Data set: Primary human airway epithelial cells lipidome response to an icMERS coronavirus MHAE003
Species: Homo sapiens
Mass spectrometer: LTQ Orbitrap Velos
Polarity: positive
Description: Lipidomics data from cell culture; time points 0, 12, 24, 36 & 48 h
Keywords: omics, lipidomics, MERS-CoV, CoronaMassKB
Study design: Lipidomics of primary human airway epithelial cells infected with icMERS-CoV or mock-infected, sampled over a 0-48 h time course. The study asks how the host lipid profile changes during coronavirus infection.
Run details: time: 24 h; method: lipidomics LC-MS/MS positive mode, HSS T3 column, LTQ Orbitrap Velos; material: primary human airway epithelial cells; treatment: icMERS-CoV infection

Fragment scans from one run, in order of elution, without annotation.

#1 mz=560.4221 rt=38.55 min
308.3207 525
429.2092 370
441.4114 1075
442.4440 1788
473.4848 8379
475.6976 381
486.5393 563
497.5403 1261
498.5550 1137
500.6037 421
502.7139 1097
503.6013 1060
504.5857 2482
515.4576 10000
516.5272 623
518.1129 702
524.6945 363
527.6832 360
541.5875 6323
542.6059 6870
543.5765 1024
551.7102 347

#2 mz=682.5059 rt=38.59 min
138.1062 334
153.1558 260
210.2366 10000
210.9321 1465
622.6750 235
624.7257 280
637.7021 223
663.8952 235
664.7493 673

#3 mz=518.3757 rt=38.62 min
182.1537 930
199.1806 629
361.1924 2798
362.1964 5391
417.2550 2595
418.2588 10000
473.3193 370
474.3209 5840

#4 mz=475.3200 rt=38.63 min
90.0881 386
98.1315 368
114.0497 500
122.0567 397
146.0028 372
157.1844 475
239.7692 428
306.1319 668
335.0953 405
361.1911 1168
361.3530 368
362.1961 7163
363.1986 10000
376.6686 410
418.2596 1854
419.2610 5400

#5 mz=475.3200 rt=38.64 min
362.3453 518
363.3523 640
418.4445 7998
419.4301 10000

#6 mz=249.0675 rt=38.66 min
95.1310 2494
118.1574 8634
125.1429 1099
133.1040 1351
137.0780 3202
147.1467 1142
151.0534 3360
151.9628 730
154.9511 4191
161.0847 3843
163.8047 1053
193.7898 1331
206.1827 1352
231.2499 10000
232.2906 2376

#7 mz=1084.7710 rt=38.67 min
227.1984 4380
227.8573 302
255.2524 10000
255.9170 652
359.4324 373
387.3792 236
515.5476 216
559.5400 233
1067.2028 364
1068.0032 2412

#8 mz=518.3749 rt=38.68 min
361.1924 6050
417.2550 10000
473.3175 5317

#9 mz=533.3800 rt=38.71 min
418.5082 355
431.7252 317
455.7377 218
474.5197 10000
475.6511 1412
476.4524 261
489.5602 459
496.6600 390
497.6939 573
501.2684 435
514.7096 848
515.7023 6450
516.5662 479

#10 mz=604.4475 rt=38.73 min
132.1227 10000
132.8982 904
303.2386 295
319.3890 641
321.2803 537
473.5405 2602
474.3831 308
492.5791 1292
503.4503 336
541.6301 1032
544.4946 843
545.6459 338
546.6402 748
547.8057 1466
555.0112 362
559.6071 895
560.9764 498
568.6594 544
569.6159 660
573.0055 360
586.6144 5600
587.7064 1776

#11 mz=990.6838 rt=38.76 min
248.0374 2735
402.7172 2622
572.4716 4796
573.4900 2796
633.5073 9282
636.2623 3076
702.5947 4498
764.4625 4759
812.8596 5384
813.5562 2549
845.0521 4902
845.6613 4788
851.8104 2463
852.8081 2737
857.1287 2990
878.9688 4943
898.8290 6049
930.7867 10000
931.7621 3059
934.6030 2822
959.0403 3427
973.9224 7384

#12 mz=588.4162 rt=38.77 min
454.7087 765
473.5102 7058
475.5115 1540
476.5265 877
486.5148 684
487.5888 995
515.5821 1869
517.7101 1184
525.6204 767
528.6349 2581
529.5257 2921
530.5624 4925
531.5180 1515
532.6599 2577
543.5114 1511
544.6382 829
554.7232 1189
560.6741 850
569.6949 2612
570.6367 10000
571.5794 1654
572.5833 694

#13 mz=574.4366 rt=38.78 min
462.8874 911
473.4117 2882
474.5595 5601
475.5297 4230
476.4904 2012
487.7563 648
501.6806 595
511.8326 529
515.7268 1705
517.0135 697
518.6505 4312
519.6520 3062
528.5380 848
529.7698 1644
530.6677 2488
531.7725 505
538.7436 511
539.8177 1585
556.6887 3909
557.7281 10000
558.7111 520
566.3765 830

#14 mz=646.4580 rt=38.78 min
156.1183 3740
174.1702 10000
533.7152 205
534.6389 277
540.8395 278
541.7021 883
547.9523 210
548.8827 827
559.6303 256
583.6400 400
584.6837 215
586.6205 465
588.5989 586
590.4519 580
601.6855 462
610.6528 275
626.9296 296
628.5667 8433
629.6781 1582
637.9963 578

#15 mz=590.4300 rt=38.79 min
106.9132 375
116.1069 5312
117.1104 1837
117.8817 318
118.1226 10000
128.9487 326
128.9879 321
133.0858 461
136.9583 317
148.0585 367
255.0830 303
300.6705 313
311.2567 2328
361.1805 857
410.4778 297
452.3031 283
548.3335 298

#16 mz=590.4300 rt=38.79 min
280.3114 7533
473.5362 2127
475.4934 1044
477.5785 977
492.7565 1025
530.6418 3504
531.5177 1622
532.6645 1522
533.5522 936
534.4530 2533
542.8106 1018
544.7247 1092
545.5640 4987
554.6550 1443
555.6224 1171
556.7349 893
571.7180 3277
572.7045 10000
573.6860 9843
574.8334 2117
575.7509 1121
581.7029 912

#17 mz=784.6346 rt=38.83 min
184.1373 950
417.4462 906
473.4394 10000
474.4098 504
599.7822 451
643.8970 251
724.7440 257
725.6888 1100
726.7714 296
741.7675 224
766.7158 873
767.6974 358

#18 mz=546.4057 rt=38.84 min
417.3517 262
473.4688 10000
474.5110 2455
488.7080 339
489.6808 1841
490.4610 980
527.6207 1268
528.6035 2236
529.5322 1858

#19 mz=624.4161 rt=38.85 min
152.1560 2030
221.1892 920
314.1779 1313
360.3489 1754
369.2615 963
463.4258 986
468.3251 1197
505.6979 1064
538.7959 1092
548.6717 2422
556.7062 1128
561.6393 2562
563.5880 1920
564.4736 1671
566.7414 1027
568.4208 8921
579.1155 2413
579.7936 2832
589.6764 1088
606.5479 10000
607.5630 9993
616.0174 789

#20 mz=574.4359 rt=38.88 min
171.2146 457
221.2595 409
418.3252 706
451.7040 542
471.4845 455
473.5054 8862
474.5506 10000
475.4620 7935
489.4320 606
490.6552 422
511.6708 446
514.7854 540
516.5320 2510
517.4564 1270
518.7274 1914
528.0684 828
529.5121 3010
537.6760 587
538.9750 471
555.7122 2727
556.6521 4609
557.6396 1606

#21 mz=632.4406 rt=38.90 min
104.1071 2757
142.1224 10000
154.9995 1015
159.9496 1056
160.0748 1349
160.1333 1471
183.0477 975
184.0732 7009
199.8116 1168
207.9979 1401
213.2069 966
273.2448 856
361.1760 1307
362.1658 1068
399.8896 1010
425.3998 2300
441.0594 924
477.4089 1434
519.4155 2345
520.4174 2796
545.3528 2883

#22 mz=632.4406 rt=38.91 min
160.2052 5278
347.3933 211
476.7902 478
518.7549 410
519.6501 3125
520.6537 1979
527.6697 748
545.6522 679
569.6799 255
572.7321 418
573.7819 253
574.7632 568
576.6443 381
586.5655 223
587.6887 665
597.6283 225
613.8879 930
614.6850 10000
615.7251 478

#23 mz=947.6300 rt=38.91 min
284.3296 594
286.9900 2274
315.9545 480
329.2435 442
332.7439 461
361.1923 8975
362.1959 10000
363.1996 3267
369.1089 423
417.2548 7451
418.2580 8896
419.2608 3550
473.3159 1674
474.3199 3508
475.3247 845
488.6618 479
498.8644 394
817.0063 439

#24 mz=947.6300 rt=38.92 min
305.2130 257
361.3313 1943
362.3351 2581
363.3430 825
417.4429 1936
418.4237 2981
419.4158 1379
473.4803 6167
474.4969 10000
475.5026 5928
683.7650 522
862.8292 221

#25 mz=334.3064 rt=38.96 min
122.9850 430
124.0458 346
138.1345 717
149.0857 1482
153.1872 1038
164.1749 492
171.1589 594
174.2262 648
175.2030 588
181.2171 435
204.2440 711
210.2444 437
220.2513 839
230.0236 436
231.2803 591
235.1147 679
243.1541 485
262.3098 510
274.2929 454
290.3072 398
316.3376 10000
317.2989 1893

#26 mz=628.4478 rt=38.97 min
156.1522 10000
473.4359 4443
474.0606 255
475.4730 773
542.5163 203
555.6428 1940
572.5613 229
610.6908 833
611.6387 487

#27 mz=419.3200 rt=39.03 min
109.1011 276
111.1164 213
123.1170 447
135.0802 210
149.0231 1794
167.0352 213
306.1337 684
307.1360 927
360.8347 215
362.1962 3547
363.1987 10000
401.3780 226

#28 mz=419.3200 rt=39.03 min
127.1185 3215
149.0415 1501
167.1079 2195
275.2971 2874
293.3310 2644
362.3991 3027
363.3759 10000
364.1423 692
400.8020 220
402.4935 246

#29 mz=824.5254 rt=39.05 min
184.1467 2311
227.2847 1221
568.7207 575
639.7446 1985
670.6683 611
683.6207 1904
684.9412 682
694.6896 571
710.1375 580
712.0219 959
712.8569 1947
737.8018 792
739.8865 1086
763.6691 711
764.9424 1316
765.8453 6260
766.7344 1140
781.9412 843
788.8998 912
806.8723 10000
807.8843 876
815.9686 648

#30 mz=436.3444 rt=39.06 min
338.3145 320
380.4467 326
391.3710 1220
419.4521 10000

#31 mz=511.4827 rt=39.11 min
140.1797 10000
213.1736 7876
213.8228 649
283.3098 260
436.5291 326
448.5471 480
450.9832 444
452.4775 225
453.6789 484
455.3639 2351
466.5391 2046
467.5087 280
475.5455 440
476.6707 640
492.6922 375
493.5891 3541
495.4885 714

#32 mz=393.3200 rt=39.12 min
109.1011 323
123.1168 245
201.1631 277
215.1789 335
253.1948 2042
309.2574 10000
365.3201 1060

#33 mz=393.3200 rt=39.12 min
253.3030 275
281.3068 306
309.3423 10000
309.9449 762
337.3616 405
365.4201 8257
376.3856 1271

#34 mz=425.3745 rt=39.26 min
123.1588 282
127.1325 228
155.1265 319
169.1503 10000
169.8466 812
257.2381 765
341.4154 215
355.4124 202
369.3636 2607
383.4415 498
396.7193 357
408.4411 524

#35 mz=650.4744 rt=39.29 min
184.1397 10000
184.8848 1028
340.0630 570
587.8016 229
590.7339 363
592.7383 379
594.6116 506
605.6927 296
615.6942 208
632.6035 1311
633.6542 521

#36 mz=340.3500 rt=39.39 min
111.1446 8457
112.1249 7720
184.2311 10000
185.2375 9756
223.2713 5747
270.2948 8086
298.3669 7983

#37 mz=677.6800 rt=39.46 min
339.4215 10000
341.1120 230
553.5020 441
619.7753 279
659.5855 1150
677.6783 549

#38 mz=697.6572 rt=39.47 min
360.4034 891
473.7544 994
539.7123 1138
573.8798 880
577.6761 1672
581.6688 958
595.7421 1080
599.7308 10000
600.8859 1890
621.6235 1191
623.4914 1848
634.6602 1912
637.7861 3627
638.8767 3196
639.7713 1480
640.8437 2017
641.7010 1765
652.8044 898
653.7523 857
670.2166 1055
679.7558 7671
680.7601 4173

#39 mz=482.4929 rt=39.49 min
169.1593 2146
198.2525 353
288.3342 353
296.3571 489
340.3924 343
360.3534 371
366.4543 494
394.7760 357
410.3473 344
424.4602 4381
425.4333 760
426.4567 866
427.0959 552
435.6716 1162
436.7784 1878
438.4858 778
449.6699 343
452.3983 534
454.6770 890
463.5679 3849
465.5474 10000
466.6999 456

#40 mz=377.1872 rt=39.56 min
265.2579 491
321.2745 10000
321.9982 1371

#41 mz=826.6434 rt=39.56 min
104.9801 242
113.1327 285
162.8725 321
173.0625 307
184.0730 5796
193.1534 353
207.9977 886
282.7767 292
284.3307 10000
286.9902 599
362.7034 258
380.8056 291
383.9422 246
425.6934 328
561.9916 312
604.8458 294
641.5103 2908
648.3848 251
826.6539 389

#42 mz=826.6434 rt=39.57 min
184.1217 796
433.4620 1456
489.4673 10000
521.7007 1038
542.6393 597
641.7194 6396
685.8704 778
696.6162 1923
712.7806 657
714.9523 2114
728.8270 851
739.8043 1588
741.4417 660
742.0520 831
749.7908 709
766.8717 830
767.7006 3401
768.8115 583
790.6600 762
791.7775 634
808.8412 5273
809.7214 949

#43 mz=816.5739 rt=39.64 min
184.1710 532
631.8027 2108
662.6870 631
675.7938 260
702.7405 702
780.7949 1033
782.7661 3291
798.7904 10000
799.9229 308

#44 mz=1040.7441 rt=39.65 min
227.2496 5806
255.2495 10000
255.9311 846
359.2870 271
387.3985 294
515.5609 291
531.4688 241
559.5177 210
1022.7742 258
1023.9602 2524

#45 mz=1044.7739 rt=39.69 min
255.3213 10000
256.1260 508
257.1979 295
299.3084 481
359.3628 641
387.4392 931
1027.2566 363
1028.1147 1506

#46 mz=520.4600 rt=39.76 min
251.1978 256
252.2012 202
277.2129 95
278.2171 175
318.2486 88
363.3224 100
364.3258 274
365.3300 156
390.3417 88
391.3449 61
406.3291 472
407.3321 1819
408.3347 1265
520.4595 10000

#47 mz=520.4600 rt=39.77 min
278.3279 713
406.4775 10000
408.4766 9743
409.1329 954
463.5617 853

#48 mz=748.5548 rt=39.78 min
184.1017 511
227.2312 10000
227.9348 755
255.2824 251
730.7725 1606
731.7377 6587

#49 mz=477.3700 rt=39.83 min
207.1522 821
221.2626 431
389.4540 847
391.8431 459
401.4843 1069
405.6565 607
407.8719 445
417.4995 1470
421.4953 10000
422.3849 482
433.7881 767
435.6769 618
447.6503 748
460.5620 3469
468.8055 582

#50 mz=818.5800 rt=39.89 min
184.1686 867
633.7856 1687
664.7109 218
677.7327 327
704.8300 337
706.9132 242
759.7117 221
782.9021 246
784.8292 3306
800.8329 10000

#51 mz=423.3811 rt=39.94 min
111.0700 2354
123.1493 4492
125.1379 2900
129.1698 2384
138.9798 1747
151.1610 10000
153.1837 3232
167.1896 2952
181.0860 2367
195.2031 5068
233.2964 1925
237.2388 7070
251.3157 6812
293.3492 7305
307.3790 9219
331.4070 1776
337.6634 1562
404.8143 5762

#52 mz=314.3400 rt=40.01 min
296.3312 351
314.3416 10000

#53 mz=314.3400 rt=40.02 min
57.0719 270
58.0672 341
150.0451 265
164.8697 272
175.1656 516
212.1247 745
217.2727 374
225.9981 594
229.8963 971
244.1725 333
251.2908 779
256.2709 488
258.2807 1124
266.2613 433
297.3489 10000
299.3706 1293
302.6815 458

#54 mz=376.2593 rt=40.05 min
123.1557 2788
207.2160 1716
264.3326 1640
293.3029 10000
302.3359 4878
316.3763 2940
320.3391 2172
341.3040 1961
359.3711 6771

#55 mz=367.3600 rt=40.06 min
97.1335 4631
99.1366 2847
123.1335 7627
139.1581 3335
153.1918 3291
163.0986 5342
171.2161 1658
177.2229 3191
185.1192 3018
219.2632 2006
221.2531 2474
237.2480 2029
255.2383 3435
293.2726 3359
311.3681 10000
323.3635 3088
350.3853 6694

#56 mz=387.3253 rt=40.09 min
149.1712 201
173.1829 748
201.1701 10000
201.8288 1015

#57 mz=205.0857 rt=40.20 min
69.0306 318
81.0792 479
99.0767 406
123.1545 1181
123.8819 825
134.1719 219
135.1767 3943
139.0294 202
145.1845 1665
147.1344 2079
148.1409 773
149.1270 10000
163.1852 3789
175.9990 443
188.2274 1744

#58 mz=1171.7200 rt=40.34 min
281.2491 3948
285.1910 2620
327.7118 2346
603.4733 2347
604.8288 5781
654.6284 3943
657.7162 3479
793.9984 3008
809.5367 3757
823.9353 4277
880.7825 3230
951.8417 4021
994.9261 10000
999.8549 2952
1045.9734 3777
1051.8685 3313
1060.1068 5122
1085.1927 2462
1086.6639 8965
1113.3124 3892
1136.0353 7153
1154.2878 6748

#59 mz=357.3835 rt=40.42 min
135.0807 1700
172.0534 1402
180.0137 1614
184.2059 3148
212.2380 3005
217.1571 1620
312.3253 10000
327.3472 2075
338.3748 3140

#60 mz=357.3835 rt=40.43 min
114.0805 779
133.0697 1508
149.1910 1058
172.8616 690
175.1433 605
193.1885 964
219.2791 726
234.2286 781
236.2982 1305
245.0023 1351
245.7540 2808
295.3617 1813
299.2528 847
313.2183 8330
314.2310 3787
338.7047 10000
343.3936 1317

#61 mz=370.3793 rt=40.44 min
101.9194 894
113.0632 1450
123.1660 638
124.1553 685
128.1438 1107
195.1548 1625
196.0428 1066
202.1737 736
216.1956 1182
227.2561 1395
258.7698 1126
288.2558 819
295.2524 1826
301.2219 1613
308.3698 1009
311.3195 1714
314.3796 3582
323.3851 3428
329.0757 10000
335.3290 895
343.8204 831
353.2184 9443

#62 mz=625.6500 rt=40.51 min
271.2232 708
296.2542 1141
315.3614 6548
397.3479 787
493.6602 1147
505.4160 711
508.7164 781
509.8177 1011
511.1482 1198
519.9813 728
523.7085 814
531.7703 1124
562.7893 1338
565.6446 1562
567.6962 4966
569.5369 8580
570.6122 797
591.7707 1401
602.0905 720
607.6668 10000
608.6729 2823
616.6718 842

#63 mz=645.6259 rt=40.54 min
335.3324 655
475.4561 493
490.5775 983
532.6471 1930
533.5987 10000
542.6729 1945
559.7731 466
569.5826 990
571.6830 360
573.7676 551
582.7163 1850
585.6422 324
587.7001 1252
589.5135 822
597.8517 348
598.7538 4699
599.7611 563
600.7664 746
609.8655 326
627.7609 2808
628.7544 1198
630.7665 978
